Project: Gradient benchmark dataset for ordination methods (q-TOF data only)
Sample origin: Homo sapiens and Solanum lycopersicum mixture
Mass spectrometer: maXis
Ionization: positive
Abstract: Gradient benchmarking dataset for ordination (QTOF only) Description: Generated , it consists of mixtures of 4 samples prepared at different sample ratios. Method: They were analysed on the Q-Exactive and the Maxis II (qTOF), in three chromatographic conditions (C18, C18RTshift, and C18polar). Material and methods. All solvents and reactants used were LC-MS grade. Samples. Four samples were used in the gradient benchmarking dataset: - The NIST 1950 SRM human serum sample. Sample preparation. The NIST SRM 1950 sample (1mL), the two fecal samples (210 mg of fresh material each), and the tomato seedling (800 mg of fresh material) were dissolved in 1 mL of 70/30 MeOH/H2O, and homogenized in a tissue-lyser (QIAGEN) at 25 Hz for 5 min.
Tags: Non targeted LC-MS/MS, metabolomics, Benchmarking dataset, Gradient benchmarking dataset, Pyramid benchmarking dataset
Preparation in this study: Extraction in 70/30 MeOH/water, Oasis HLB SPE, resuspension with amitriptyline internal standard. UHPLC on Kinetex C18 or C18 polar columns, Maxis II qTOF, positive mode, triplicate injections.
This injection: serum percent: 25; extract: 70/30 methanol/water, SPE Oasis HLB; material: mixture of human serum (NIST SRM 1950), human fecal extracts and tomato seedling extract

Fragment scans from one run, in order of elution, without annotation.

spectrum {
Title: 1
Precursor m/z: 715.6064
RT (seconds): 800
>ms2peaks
    431.240 13
    416.315 20
    360.297 19
    359.296 72
    358.280 29
    357.281 100
    341.285 17
    323.272 15
    235.171 14
    221.155 10
    207.137 9
    203.177 11
    195.137 21
    187.149 12
    181.121 13
    149.131 19
    135.116 11
    121.102 11
}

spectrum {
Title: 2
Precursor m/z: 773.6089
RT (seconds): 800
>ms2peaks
    771.517 24
    599.509 58
    432.287 24
    415.282 100
    277.174 27
    219.180 24
    184.074 25
    118.078 27
    117.091 38
}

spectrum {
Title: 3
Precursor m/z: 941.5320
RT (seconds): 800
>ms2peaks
    897.471 5
    895.464 6
    775.579 17
    774.576 59
    773.572 100
    773.474 7
    415.284 11
    165.127 4
}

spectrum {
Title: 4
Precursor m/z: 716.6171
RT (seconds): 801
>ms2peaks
    417.316 27
    416.317 100
    359.294 58
    358.282 24
    357.281 96
    342.291 13
    341.288 55
    324.273 18
    323.276 37
    221.152 15
    210.157 13
    195.133 13
    189.163 15
    177.126 12
    163.147 27
    161.133 17
    149.134 20
    135.117 23
}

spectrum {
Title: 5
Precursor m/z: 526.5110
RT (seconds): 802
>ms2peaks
    255.253 2
    254.246 14
    237.242 14
    237.194 3
    236.238 100
    225.240 6
    224.238 20
    190.899 4
    135.117 3
    121.103 3
}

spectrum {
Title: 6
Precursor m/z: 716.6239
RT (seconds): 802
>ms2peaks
    417.318 32
    416.316 100
    357.278 8
    342.287 10
    341.284 57
    324.277 7
    323.273 39
    265.253 7
    247.246 5
    227.182 5
    226.147 6
    215.180 8
    203.184 5
    191.141 5
    163.152 8
    158.082 6
    149.132 12
    135.118 9
}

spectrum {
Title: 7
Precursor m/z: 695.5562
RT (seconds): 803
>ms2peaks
    692.434 7
    573.487 22
    419.272 6
    416.290 6
    414.297 5
    413.262 5
    401.265 14
    357.282 8
    323.228 6
    322.248 8
    321.239 100
    317.256 7
    281.244 5
    261.222 6
    227.185 6
    119.085 16
    109.102 7
    107.050 5
}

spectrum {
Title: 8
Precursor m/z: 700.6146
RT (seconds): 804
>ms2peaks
    697.517 7
    575.512 26
    574.494 9
    573.485 28
    521.521 9
    520.509 10
    401.263 22
    314.278 7
    313.273 8
    282.282 16
    265.270 21
    264.269 100
    263.237 7
    261.222 6
    252.267 19
    184.076 8
    119.083 13
    109.101 7
}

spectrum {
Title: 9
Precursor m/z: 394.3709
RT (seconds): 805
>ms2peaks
    324.257 27
    323.259 63
    322.252 70
    135.097 20
    134.098 100
}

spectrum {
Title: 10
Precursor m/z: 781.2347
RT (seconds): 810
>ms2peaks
    373.102 36
    372.104 35
    371.098 47
    361.028 81
    360.034 35
    359.070 26
    358.070 38
    357.067 85
    356.071 78
    355.069 100
    302.065 30
    301.066 41
    300.058 37
    299.061 68
    287.011 27
    285.010 46
    225.046 30
    223.064 49
}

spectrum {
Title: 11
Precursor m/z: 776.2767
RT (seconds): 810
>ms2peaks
    430.096 12
    429.086 16
    373.083 14
    372.102 10
    371.101 26
    361.028 10
    360.027 17
    359.031 55
    357.068 20
    356.071 31
    355.071 100
    300.065 15
    299.062 55
    297.079 14
    285.017 22
    281.055 13
    225.045 19
    223.065 40
}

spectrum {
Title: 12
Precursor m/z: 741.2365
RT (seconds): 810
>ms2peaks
    429.089 9
    415.036 16
    361.025 9
    360.034 11
    359.030 57
    356.070 8
    355.073 16
    344.977 16
    341.018 10
    301.062 8
    300.064 27
    299.062 100
    285.011 13
    281.050 11
    239.097 30
    225.043 23
    167.055 42
    149.045 12
}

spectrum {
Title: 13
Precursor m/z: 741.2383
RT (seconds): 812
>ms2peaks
    416.039 7
    415.039 19
    361.028 11
    360.029 17
    359.030 50
    355.072 14
    344.978 16
    341.021 8
    301.059 13
    300.063 28
    299.063 100
    285.010 10
    281.053 14
    240.096 8
    239.096 40
    225.043 27
    167.055 43
    149.043 13
}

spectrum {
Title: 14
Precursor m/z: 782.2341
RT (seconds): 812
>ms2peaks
    431.087 24
    362.029 17
    361.025 22
    360.031 30
    359.064 20
    359.026 40
    358.069 65
    357.069 100
    356.074 69
    355.070 56
    301.062 51
    300.065 23
    299.063 21
    287.007 21
    285.011 19
    227.048 17
    223.062 31
    167.061 18
}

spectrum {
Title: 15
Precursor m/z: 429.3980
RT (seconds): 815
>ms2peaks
    261.184 8
    233.153 18
    219.138 23
    206.132 8
    205.124 23
    204.112 11
    191.104 24
    189.127 12
    187.111 12
    178.097 8
    177.093 25
    173.139 7
    166.097 11
    165.091 100
    163.110 19
    149.095 35
    137.091 8
    135.082 10
}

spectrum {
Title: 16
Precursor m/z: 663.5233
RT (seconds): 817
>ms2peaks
    646.487 20
    645.483 30
    621.985 20
    577.478 22
    576.459 86
    558.446 24
    495.272 43
    422.269 20
    421.264 100
    334.234 44
    128.031 29
}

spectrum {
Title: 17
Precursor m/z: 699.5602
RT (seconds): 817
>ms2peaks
    697.508 11
    598.470 7
    576.503 13
    575.503 18
    574.487 10
    573.491 26
    419.265 8
    418.265 29
    417.262 100
    417.214 7
    401.270 17
    315.230 12
    313.279 11
    184.072 8
    175.152 7
    119.085 8
    109.100 9
    95.082 7
}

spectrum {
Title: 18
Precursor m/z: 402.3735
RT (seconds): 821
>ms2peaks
    247.934 4
    192.117 4
    191.106 8
    178.097 9
    177.091 82
    163.075 11
    162.067 3
    159.081 3
    151.078 3
    150.068 9
    149.096 3
    149.061 7
    139.069 8
    138.068 33
    137.060 100
    136.051 29
    121.063 7
    111.120 3
}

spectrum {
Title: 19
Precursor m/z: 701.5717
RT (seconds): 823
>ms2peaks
    699.515 13
    642.502 7
    641.510 22
    576.503 5
    575.498 12
    574.496 6
    573.493 12
    418.270 4
    417.261 7
    403.276 4
    402.273 31
    401.267 100
    341.244 5
    323.255 10
    321.235 4
    184.072 5
    183.041 4
    135.115 4
}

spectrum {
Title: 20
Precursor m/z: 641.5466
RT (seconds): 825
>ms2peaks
    399.287 20
    382.279 6
    381.277 25
    363.261 6
    312.253 16
    295.243 11
    294.243 51
    284.260 6
    267.254 9
    266.249 47
    238.222 19
    237.223 100
    219.210 8
    163.073 9
    146.064 5
    145.061 58
    135.117 6
    106.048 17
}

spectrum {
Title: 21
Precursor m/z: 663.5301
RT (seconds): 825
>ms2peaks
    646.490 14
    645.481 32
    624.465 7
    601.506 8
    578.474 10
    577.464 38
    576.463 98
    559.448 6
    558.452 23
    551.326 6
    530.453 7
    435.280 8
    422.272 14
    421.267 100
    403.264 12
    359.269 6
    334.238 10
    128.030 16
}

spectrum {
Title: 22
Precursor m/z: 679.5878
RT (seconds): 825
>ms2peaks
    320.269 8
    319.261 29
    302.257 14
    301.253 100
    301.217 6
    283.242 7
    219.212 21
    205.158 17
    199.152 8
    191.143 7
    165.130 8
    163.150 10
    159.117 9
    149.134 8
    135.080 8
    113.059 27
    95.085 10
    95.051 6
}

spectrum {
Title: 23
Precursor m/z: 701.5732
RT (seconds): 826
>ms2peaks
    403.276 4
    402.270 25
    401.267 100
    323.256 7
    125.021 3
}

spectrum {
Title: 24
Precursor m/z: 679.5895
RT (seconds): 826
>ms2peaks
    320.267 11
    319.264 24
    302.255 23
    301.253 100
    283.241 10
    245.226 7
    223.173 6
    219.211 20
    205.158 16
    183.137 7
    161.132 6
    149.133 6
    147.117 7
    135.117 10
    121.101 10
    113.059 28
    95.085 7
    95.049 9
}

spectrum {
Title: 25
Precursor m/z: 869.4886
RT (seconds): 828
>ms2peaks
    704.542 4
    703.539 9
    702.533 49
    702.460 4
    701.529 100
    701.323 4
    447.294 4
    402.265 10
    401.267 61
    148.986 4
}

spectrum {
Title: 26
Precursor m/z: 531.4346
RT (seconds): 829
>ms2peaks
    431.387 20
    430.387 41
    266.116 6
    265.106 35
    247.100 5
    238.253 6
    235.100 4
    206.129 4
    205.122 11
    166.097 7
    165.091 100
    164.082 40
    157.180 4
    149.100 8
    147.082 7
    110.103 4
}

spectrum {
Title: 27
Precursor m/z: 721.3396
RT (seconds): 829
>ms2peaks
    597.487 32
    596.473 6
    595.467 12
    575.505 6
    573.486 5
    555.399 9
    554.389 39
    553.386 100
    553.333 9
    465.245 6
    337.255 8
    319.266 8
    299.137 5
    263.237 7
    161.091 6
    148.999 15
    135.119 13
    135.081 5
}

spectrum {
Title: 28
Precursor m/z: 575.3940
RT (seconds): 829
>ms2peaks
    573.485 13
    477.356 8
    476.355 29
    475.351 100
    277.217 6
    227.063 6
    210.060 10
    209.056 88
    209.030 8
    144.981 6
    121.098 6
    113.059 7
    109.071 5
}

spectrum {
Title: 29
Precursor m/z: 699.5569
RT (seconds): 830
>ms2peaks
    697.494 2
    639.502 2
    598.487 2
    597.492 5
    575.494 3
    574.500 2
    573.484 5
    403.277 4
    402.268 25
    401.266 100
    401.202 3
    323.251 2
    322.246 13
    321.240 48
    313.272 3
    183.047 2
    135.115 2
    125.022 4
}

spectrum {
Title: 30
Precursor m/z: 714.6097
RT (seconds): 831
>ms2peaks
    601.508 10
    600.508 16
    599.510 32
    415.300 37
    414.300 100
    339.268 46
    338.285 11
    321.259 19
    318.200 9
    304.195 9
    292.190 10
    263.232 12
    229.157 10
    215.179 19
    159.118 11
    147.118 10
    123.116 12
    121.103 10
}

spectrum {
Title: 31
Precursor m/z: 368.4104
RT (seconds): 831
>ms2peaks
    312.326 100
    256.264 63
    209.128 20
    144.144 18
    137.066 19
    130.160 71
}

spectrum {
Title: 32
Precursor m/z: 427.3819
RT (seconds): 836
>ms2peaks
    237.111 6
    219.138 13
    206.130 5
    205.125 15
    191.106 20
    189.116 5
    187.149 6
    187.108 6
    177.092 8
    166.095 10
    165.092 100
    164.115 4
    164.081 6
    161.099 6
    149.132 5
    149.095 8
    139.072 5
    135.080 6
}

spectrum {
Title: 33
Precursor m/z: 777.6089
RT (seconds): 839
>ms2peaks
    775.494 3
    678.110 3
    403.270 7
    402.268 16
    401.267 100
    355.059 4
    299.120 3
    231.101 3
    190.122 3
    184.075 4
    169.033 4
    133.084 5
    127.113 3
    125.023 4
}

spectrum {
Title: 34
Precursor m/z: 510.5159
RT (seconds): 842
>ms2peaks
    284.295 4
    283.265 6
    282.280 6
    265.271 7
    264.269 21
    256.274 6
    254.246 6
    237.245 10
    236.238 44
    228.235 4
    226.216 25
    224.235 6
    209.204 19
    208.207 100
    208.157 4
    196.205 16
    109.101 5
    83.085 3
}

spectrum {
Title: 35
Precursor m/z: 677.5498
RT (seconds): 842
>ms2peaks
    675.511 37
    590.493 22
    590.453 26
    435.289 55
    402.273 33
    401.262 100
    319.297 26
    144.084 26
    135.083 31
    109.098 32
    97.105 26
}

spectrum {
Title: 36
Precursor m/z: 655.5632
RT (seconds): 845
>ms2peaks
    414.307 12
    413.308 34
    396.289 9
    395.289 60
    326.269 31
    312.255 10
    309.266 18
    308.258 94
    298.276 18
    281.267 18
    280.264 100
    252.238 13
    251.236 72
    233.228 50
    163.070 18
    145.061 95
    137.131 9
    106.050 32
}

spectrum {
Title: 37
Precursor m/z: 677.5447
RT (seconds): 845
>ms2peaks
    661.502 6
    660.491 26
    659.496 29
    616.504 7
    615.496 13
    592.491 7
    591.485 31
    590.476 100
    572.469 21
    453.304 7
    437.296 7
    436.290 28
    435.285 93
    417.280 15
    378.266 7
    349.251 6
    348.249 20
    128.031 36
}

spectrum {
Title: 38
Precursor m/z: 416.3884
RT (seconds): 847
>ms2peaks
    205.120 6
    192.110 5
    191.105 29
    177.091 8
    165.097 3
    164.083 3
    152.082 11
    152.059 4
    151.141 3
    151.075 100
    150.067 12
    149.098 4
    138.057 2
    135.084 3
    119.088 4
    107.049 2
}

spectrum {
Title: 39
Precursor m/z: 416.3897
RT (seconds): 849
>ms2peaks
    205.122 2
    192.111 3
    191.107 23
    177.091 7
    164.083 4
    152.080 14
    151.075 100
    150.067 20
    137.059 2
    123.080 3
    122.072 3
}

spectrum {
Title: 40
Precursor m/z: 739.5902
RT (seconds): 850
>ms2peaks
    737.557 5
    737.452 5
    679.519 7
    638.528 8
    637.513 12
    463.301 10
    462.290 31
    461.289 100
    461.220 10
    324.285 5
    319.172 4
    193.073 4
    147.118 5
    135.122 4
    97.061 5
}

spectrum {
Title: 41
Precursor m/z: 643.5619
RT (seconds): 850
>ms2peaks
    344.271 35
    343.263 89
    323.250 100
    79.055 28
}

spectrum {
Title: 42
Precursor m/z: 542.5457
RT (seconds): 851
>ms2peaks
    542.538 9
    540.541 12
    525.510 28
    524.503 78
    506.494 26
    311.298 26
    284.294 10
    272.256 18
    271.284 12
    270.280 87
    264.985 8
    257.271 11
    256.262 18
    253.272 16
    252.271 100
    240.268 27
    97.099 12
    95.085 11
}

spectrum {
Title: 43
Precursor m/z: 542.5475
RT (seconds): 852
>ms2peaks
    526.508 7
    525.506 17
    524.503 76
    524.438 9
    506.492 14
    311.293 13
    284.297 14
    283.265 11
    272.263 14
    271.279 10
    270.279 100
    256.259 10
    254.245 6
    253.277 7
    252.270 85
    241.252 6
    240.272 29
    95.083 8
}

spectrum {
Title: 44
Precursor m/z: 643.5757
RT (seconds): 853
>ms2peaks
    641.511 100
    366.276 11
    365.273 14
    343.249 13
    323.255 25
    322.240 15
    321.238 35
    219.208 9
    145.105 9
}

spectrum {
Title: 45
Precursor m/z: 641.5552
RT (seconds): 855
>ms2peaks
    639.485 22
    639.278 25
    365.264 22
    365.182 23
    343.263 42
    323.246 55
    322.239 35
    321.241 100
    237.112 24
}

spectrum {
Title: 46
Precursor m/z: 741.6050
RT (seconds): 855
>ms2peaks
    739.558 100
    739.510 39
    682.556 27
    639.537 41
    619.466 30
    597.487 44
    573.503 42
    487.212 27
    165.086 36
    161.135 30
    118.090 30
}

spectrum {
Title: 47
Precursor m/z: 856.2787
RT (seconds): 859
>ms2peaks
    373.102 29
    362.022 28
    361.028 68
    360.029 53
    359.068 36
    359.031 40
    358.068 53
    357.071 100
    356.071 75
    355.071 80
    301.060 47
    300.064 41
    299.062 75
    287.008 24
    285.015 35
    225.060 23
    223.067 51
    167.056 33
}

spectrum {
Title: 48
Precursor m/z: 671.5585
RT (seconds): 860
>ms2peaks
    669.510 21
    611.497 52
    377.269 61
    321.243 55
    296.264 25
    295.267 58
    294.249 20
    278.257 44
    277.254 100
    201.126 17
    189.166 18
    147.114 21
    119.086 25
    105.066 17
    95.085 17
    95.053 19
    81.036 16
}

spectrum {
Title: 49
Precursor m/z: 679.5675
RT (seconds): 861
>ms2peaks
    677.530 47
    676.516 6
    403.296 3
    402.270 6
    401.268 21
    379.277 3
    378.271 22
    377.269 100
    324.258 2
    323.255 4
    322.247 3
    125.018 4
    113.060 3
}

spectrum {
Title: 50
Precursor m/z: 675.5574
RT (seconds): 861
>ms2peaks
    673.516 4
    673.460 2
    673.402 2
    672.523 19
    612.516 2
    575.500 2
    401.271 6
    379.279 4
    378.271 19
    377.412 3
    377.267 100
    377.198 3
    323.266 2
    322.245 3
    321.243 30
    295.263 2
    277.251 4
    125.021 5
}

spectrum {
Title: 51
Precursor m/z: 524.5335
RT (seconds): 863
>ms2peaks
    522.587 3
    488.483 4
    283.281 4
    282.280 15
    268.270 4
    266.284 3
    265.273 18
    264.268 100
    252.262 12
    250.795 3
    242.244 4
    209.079 3
    208.204 4
    193.083 3
}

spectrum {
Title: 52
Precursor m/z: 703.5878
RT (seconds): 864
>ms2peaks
    701.530 6
    595.460 15
    577.510 4
    576.508 11
    575.505 14
    574.500 5
    573.492 7
    404.288 19
    403.283 100
    323.260 6
    313.276 9
    301.250 4
    161.132 5
    155.010 4
    147.120 4
    134.982 4
    125.018 6
    123.114 4
}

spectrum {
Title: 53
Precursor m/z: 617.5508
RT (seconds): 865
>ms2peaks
    615.518 12
    558.015 30
    540.005 100
    477.987 43
    475.994 29
    455.990 24
    415.972 9
    413.984 10
    393.975 22
    351.966 14
    334.239 9
    331.955 20
    323.253 10
    309.958 10
    308.933 9
    186.964 9
    97.105 8
    91.055 8
}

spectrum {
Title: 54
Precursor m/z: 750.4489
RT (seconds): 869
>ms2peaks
    748.479 6
    712.396 20
    711.383 57
    710.377 56
    709.379 100
    709.294 10
    602.524 5
    577.517 5
    576.510 9
    437.219 6
    263.135 5
    148.997 9
}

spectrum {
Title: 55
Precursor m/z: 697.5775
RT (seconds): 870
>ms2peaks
    695.526 98
    639.511 48
    638.522 82
    573.482 100
    335.262 80
    332.235 50
    123.118 50
    121.098 53
}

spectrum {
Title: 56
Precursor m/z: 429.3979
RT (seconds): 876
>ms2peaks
    233.154 4
    219.139 5
    205.123 21
    201.128 3
    192.113 3
    191.106 10
    178.096 3
    177.092 12
    175.112 4
    166.096 8
    165.091 100
    164.083 12
    163.113 7
    149.095 4
    137.092 5
    136.088 4
    135.084 3
    121.065 4
}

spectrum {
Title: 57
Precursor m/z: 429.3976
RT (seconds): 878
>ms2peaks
    233.154 3
    219.140 6
    206.126 2
    205.123 14
    201.126 3
    191.107 13
    187.115 2
    177.126 4
    177.090 13
    175.112 5
    166.094 11
    165.091 100
    164.084 15
    163.113 8
    149.096 7
    137.096 5
    136.087 3
    135.080 3
}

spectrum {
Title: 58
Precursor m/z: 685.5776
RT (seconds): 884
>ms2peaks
    683.518 88
    682.511 31
    625.514 21
    576.503 15
    575.496 25
    574.493 34
    573.485 36
    402.272 25
    401.276 16
    386.272 24
    385.273 51
    323.256 100
    321.239 34
    263.244 13
    239.245 15
    169.023 24
    119.085 14
    109.104 13
}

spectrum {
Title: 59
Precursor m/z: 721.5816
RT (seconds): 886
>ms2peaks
    718.570 10
    661.499 13
    656.508 24
    655.482 23
    598.491 12
    597.491 22
    595.470 21
    446.301 18
    445.294 100
    443.266 12
    373.236 11
    360.261 15
    359.254 47
    303.277 18
    227.040 10
    155.005 11
    148.998 41
    109.097 18
}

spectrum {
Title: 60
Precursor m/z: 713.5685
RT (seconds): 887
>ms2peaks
    655.482 53
    654.508 50
    653.513 100
    600.492 23
    599.499 58
    576.511 23
    445.296 43
    375.203 72
    351.248 93
    335.169 37
    334.271 34
    267.088 23
    263.240 34
    227.059 22
    169.034 30
    137.053 23
}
